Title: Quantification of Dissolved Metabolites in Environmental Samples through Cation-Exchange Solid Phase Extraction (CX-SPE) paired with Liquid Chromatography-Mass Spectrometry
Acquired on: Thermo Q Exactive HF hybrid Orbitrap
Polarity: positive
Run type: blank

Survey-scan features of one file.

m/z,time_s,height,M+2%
587.749,757,2.5e4,-
103.051,757,2.2e4,-
152.118,757,2.1e4,-
127.050,757,2.0e4,-
86.072,757,1.9e4,-
141.102,757,1.7e4,-
175.098,757,1.6e4,-
96.056,757,6.3e4,-
120.056,757,3.1e4,-
398.124,757,2.8e4,-
97.051,757,2.4e4,-
90.055,757,2.1e4,-
477.104,757,1.9e4,-
108.045,757,1.9e4,-
134.096,757,1.6e4,-
135.067,757,1.6e4,-
108.081,757,1.5e4,-
610.214,757,1.3e4,-
483.110,758,9.9e4,-
461.128,758,7.7e4,-
112.062,758,5.3e4,-
457.086,758,2.8e4,-
437.101,758,2.6e4,-
505.092,758,2.4e4,-
70.041,758,2.1e4,-
85.051,758,2.1e4,-
495.115,758,1.4e4,-
374.195,759,2.5e4,-
731.302,759,1.8e4,-
120.081,759,1.7e4,-
84.081,759,1.6e4,-
375.139,759,1.4e4,-
371.187,760,1.2e5,-
337.153,760,4.1e4,-
213.094,760,2.6e4,-
89.042,760,2.3e4,-
329.279,760,1.7e4,-
151.050,760,1.3e4,-
588.232,761,8.0e4,-
393.119,761,5.9e4,-
379.149,761,2.9e4,-
106.065,761,1.5e4,-
522.202,761,1.3e4,-
227.372,761,1.3e4,-
435.104,762,8.9e4,-
521.179,762,4.2e4,-
543.161,762,3.3e4,-
103.956,762,1.8e4,-
98.097,762,1.7e4,-
144.081,762,1.6e4,-
89.060,762,1.5e4,-
141.066,762,1.4e4,-
315.300,762,1.4e4,-
206.046,762,1.4e4,-
378.111,763,5.4e4,-
333.038,763,3.3e4,-
311.056,763,3.1e4,-
527.158,763,2.1e4,-
571.151,763,2.0e4,-
587.249,764,3.7e4,-
246.963,764,3.6e4,-
355.020,764,3.6e4,-
172.024,764,2.2e4,-
428.082,764,1.7e4,-
383.010,764,1.5e4,-
142.004,764,1.3e4,-
216.994,765,1.3e5,-
228.997,765,1.1e5,-
127.025,765,7.5e4,-
294.969,765,5.7e4,-
400.093,765,3.7e4,-
195.012,765,2.0e4,-
286.956,765,1.9e4,-
230.150,765,1.9e4,-
275.277,765,1.6e4,-
136.076,765,1.5e4,-
140.143,765,1.4e4,-
238.976,766,6.5e4,-
204.979,766,2.5e4,-
184.980,766,2.3e4,-
422.074,766,1.8e4,-
384.221,766,1.6e4,-
244.971,766,1.6e4,-
190.057,766,1.4e4,-
352.928,766,1.3e4,-
248.960,766,1.3e4,-
93.045,767,3.7e4,-
105.045,769,6.4e4,-
334.961,769,2.3e4,-
278.969,769,1.9e4,-
188.128,769,1.3e4,-
148.097,770,1.4e4,-
107.967,772,1.4e4,-
102.034,772,1.3e4,-
262.900,773,1.9e4,-
154.086,773,1.4e4,-
279.903,773,1.4e4,-
92.071,776,3.0e4,-
276.895,776,1.8e4,-
302.305,776,1.3e4,-
413.266,776,1.3e4,-
378.862,777,1.7e4,-
374.028,777,1.6e4,-
430.022,778,1.7e4,-
229.199,778,1.5e4,-
419.982,778,1.4e4,-
250.178,778,1.3e4,-
239.149,781,1.5e4,-
165.991,781,1.4e4,-
99.067,781,1.3e4,-
142.004,782,1.4e4,-
369.101,783,1.3e4,-
135.102,784,1.5e4,-
135.067,784,1.3e4,-
296.052,785,6.4e4,-
340.041,785,1.7e4,-
353.207,786,1.5e4,-
137.107,786,1.3e4,-
78.956,787,4.7e4,-
130.098,787,1.7e4,-
139.097,787,1.5e4,-
114.103,787,1.4e4,-
98.985,788,1.3e4,-
316.014,788,1.3e4,-
357.989,789,1.8e4,-
336.861,789,1.7e4,-
467.147,789,1.4e4,-
207.018,790,4.9e4,-
240.918,790,3.8e4,-
402.016,790,2.7e4,-
424.023,790,1.4e4,-
176.139,792,1.5e4,-
105.045,793,6.9e4,-
384.221,793,1.8e4,-
186.952,794,2.0e4,-
356.855,795,1.4e4,-
178.993,799,3.3e4,-
240.967,799,1.3e4,-
419.982,801,1.5e4,-
136.950,801,1.4e4,-
398.000,801,1.3e4,-
213.094,805,2.2e4,-
232.912,807,1.8e4,-
93.034,807,1.4e4,-
362.023,808,5.4e4,-
202.933,808,3.2e4,-
352.047,808,2.1e4,-
369.100,812,1.3e4,-
316.014,813,1.4e4,-
105.045,814,6.4e4,-
186.912,814,3.1e4,-
322.867,814,2.2e4,-
317.997,814,1.8e4,-
230.150,814,1.4e4,-
200.974,815,2.5e4,-
164.971,815,1.8e4,-
180.981,815,1.7e4,-
270.909,815,1.4e4,-
134.096,816,2.0e4,-
112.062,817,1.1e5,-
70.066,817,9.3e4,-
96.056,817,7.1e4,-
120.056,817,4.0e4,-
70.041,817,2.5e4,-
108.045,817,2.0e4,-
120.081,817,1.9e4,-
84.081,817,1.6e4,-
136.076,817,1.5e4,-
158.096,817,1.5e4,-
164.107,817,1.4e4,-
198.965,817,1.4e4,-
134.071,818,1.6e4,-
160.023,818,1.5e4,-
144.081,819,1.9e4,-
210.930,819,1.8e4,-
61.068,821,3.8e4,-
86.097,821,1.9e4,-
108.081,821,1.5e4,-
144.113,822,2.0e4,-
115.050,822,1.5e4,-
127.061,822,1.3e4,-
113.046,822,1.3e4,-
318.900,823,3.7e4,-
141.983,823,2.3e4,-
200.968,823,1.8e4,-
346.883,823,1.7e4,-
164.136,823,1.4e4,-
209.013,824,2.0e4,-
540.210,824,1.7e4,-
217.107,824,1.4e4,-
208.934,825,3.4e4,-
135.066,825,1.5e4,-
140.143,825,1.4e4,-
352.259,825,1.3e4,-
98.097,826,1.4e4,-
139.988,827,5.1e4,-
137.107,827,1.5e4,-
157.134,827,1.3e4,-
380.874,828,2.8e4,-
305.048,828,2.1e4,-
